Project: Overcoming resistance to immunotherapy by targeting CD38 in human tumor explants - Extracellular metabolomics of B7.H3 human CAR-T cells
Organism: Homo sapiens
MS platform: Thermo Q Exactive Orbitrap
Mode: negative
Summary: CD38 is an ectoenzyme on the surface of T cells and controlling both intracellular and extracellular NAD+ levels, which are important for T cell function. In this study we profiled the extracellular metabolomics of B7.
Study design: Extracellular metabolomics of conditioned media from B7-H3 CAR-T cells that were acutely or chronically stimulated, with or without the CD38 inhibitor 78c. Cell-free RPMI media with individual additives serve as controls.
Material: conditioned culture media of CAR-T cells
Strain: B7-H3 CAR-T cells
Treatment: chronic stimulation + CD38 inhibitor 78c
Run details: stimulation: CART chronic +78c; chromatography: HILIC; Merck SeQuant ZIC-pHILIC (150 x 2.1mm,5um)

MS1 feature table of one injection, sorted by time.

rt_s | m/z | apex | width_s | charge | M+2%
125 | 277.017 | 2.9e6 | 6 | - | -
125 | 128.017 | 2.7e6 | 7 | - | -
125 | 323.106 | 1.6e6 | 10 | - | -
125 | 172.007 | 1.5e6 | 7 | - | -
125 | 233.092 | 9.5e5 | 8 | - | -
125 | 177.030 | 8.0e5 | 6 | - | -
125 | 199.105 | 7.6e5 | 5 | - | -
125 | 341.280 | 6.0e5 | 8 | - | -
125 | 261.106 | 4.3e5 | 13 | - | -
126 | 242.175 | 1.8e6 | 8 | - | -
126 | 190.033 | 1.1e6 | 8 | - | -
126 | 329.094 | 9.0e5 | 8 | - | -
126 | 287.085 | 8.2e5 | 7 | - | -
126 | 208.043 | 7.1e5 | 10 | - | -
126 | 140.071 | 5.0e5 | 7 | - | -
127 | 185.097 | 2.3e6 | 7 | 1 | 12
127 | 521.104 | 1.3e6 | 6 | - | -
127 | 416.021 | 3.9e5 | 11 | - | -
127 | 335.222 | 3.9e5 | 9 | - | -
127 | 361.113 | 3.5e5 | 5 | - | -
128 | 347.243 | 1.5e6 | 8 | - | -
128 | 495.125 | 9.1e5 | 6 | - | -
128 | 180.030 | 5.5e5 | 6 | - | -
128 | 285.206 | 4.9e5 | 6 | - | -
128 | 269.139 | 3.0e5 | 7 | - | -
128 | 343.088 | 2.9e5 | 8 | - | -
129 | 514.283 | 2.7e6 | 8 | 1 | -
129 | 107.050 | 2.2e6 | 10 | 1 | -
129 | 171.102 | 1.5e6 | 10 | 1 | -
129 | 319.075 | 1.2e6 | 9 | 1 | -
129 | 116.928 | 1.0e6 | 74 | - | -
129 | 196.097 | 1.0e6 | 7 | - | -
129 | 142.099 | 8.2e5 | 6 | - | -
129 | 188.006 | 7.9e5 | 9 | - | -
129 | 319.227 | 7.2e5 | 9 | - | -
129 | 242.012 | 6.6e5 | 9 | - | -
129 | 263.627 | 5.8e5 | 8 | - | -
129 | 165.103 | 5.8e5 | 8 | - | -
129 | 155.086 | 5.5e5 | 5 | - | -
129 | 317.211 | 5.1e5 | 7 | - | -
129 | 613.154 | 5.0e5 | 5 | - | -
129 | 291.134 | 4.0e5 | 7 | - | -
129 | 339.102 | 3.4e5 | 11 | - | -
129 | 79.957 | 2.7e5 | 5 | - | -
130 | 506.159 | 1.3e6 | 7 | 1 | -
130 | 195.113 | 1.2e6 | 7 | - | -
130 | 141.092 | 1.1e6 | 9 | - | -
130 | 159.102 | 9.7e5 | 6 | - | -
130 | 301.120 | 8.6e5 | 7 | - | -
130 | 173.118 | 5.9e5 | 6 | - | -
130 | 168.103 | 5.7e5 | 9 | - | -
130 | 127.076 | 5.1e5 | 6 | - | -
130 | 149.072 | 4.2e5 | 8 | - | -
130 | 190.050 | 4.0e5 | 6 | - | -
130 | 111.045 | 3.9e5 | 7 | - | -
130 | 221.154 | 3.8e5 | 8 | - | -
130 | 151.007 | 3.6e5 | 14 | - | -
130 | 200.986 | 3.1e5 | 10 | - | -
130 | 238.127 | 3.1e5 | 6 | - | -
130 | 207.040 | 3.0e5 | 8 | - | -
130 | 281.160 | 2.8e5 | 6 | - | -
130 | 418.041 | 2.7e5 | 8 | - | -
131 | 248.092 | 2.9e6 | 6 | - | -
131 | 504.147 | 2.3e6 | 6 | 1 | -
131 | 464.301 | 2.2e6 | 6 | 1 | -
131 | 178.087 | 1.6e6 | 6 | - | -
131 | 538.131 | 1.5e6 | 6 | 1 | -
131 | 349.085 | 1.5e6 | 13 | 1 | -
131 | 245.129 | 1.5e6 | 6 | - | -
131 | 147.056 | 1.3e6 | 7 | - | -
131 | 174.056 | 1.1e6 | 7 | - | -
131 | 297.134 | 1.1e6 | 7 | - | -
131 | 487.120 | 9.4e5 | 6 | - | -
131 | 200.092 | 9.0e5 | 6 | - | -
131 | 464.185 | 8.8e5 | 5 | - | -
131 | 231.589 | 7.6e5 | 7 | - | -
131 | 391.124 | 7.5e5 | 7 | - | -
131 | 273.170 | 7.3e5 | 5 | - | -
131 | 255.630 | 6.7e5 | 6 | - | -
131 | 157.087 | 6.2e5 | 7 | - | -
131 | 372.100 | 6.1e5 | 6 | - | -
131 | 684.219 | 5.7e5 | 5 | - | -
131 | 236.038 | 5.6e5 | 5 | - | -
131 | 247.108 | 5.6e5 | 5 | - | -
131 | 145.087 | 5.3e5 | 6 | - | -
131 | 203.557 | 5.1e5 | 6 | - | -
131 | 285.125 | 5.0e5 | 6 | - | -
131 | 511.101 | 4.9e5 | 8 | - | -
131 | 170.118 | 4.6e5 | 8 | - | -
131 | 386.208 | 4.6e5 | 5 | - | -
131 | 186.092 | 4.5e5 | 6 | - | -
131 | 154.087 | 4.4e5 | 11 | - | -
131 | 232.624 | 4.4e5 | 5 | - | -
131 | 461.141 | 4.4e5 | 5 | - | -
131 | 381.210 | 4.2e5 | 8 | - | -
131 | 229.097 | 4.1e5 | 7 | - | -
131 | 237.087 | 3.9e5 | 7 | - | -
131 | 183.102 | 3.8e5 | 8 | - | -
131 | 279.080 | 3.7e5 | 5 | - | -
131 | 163.076 | 3.3e5 | 7 | - | -
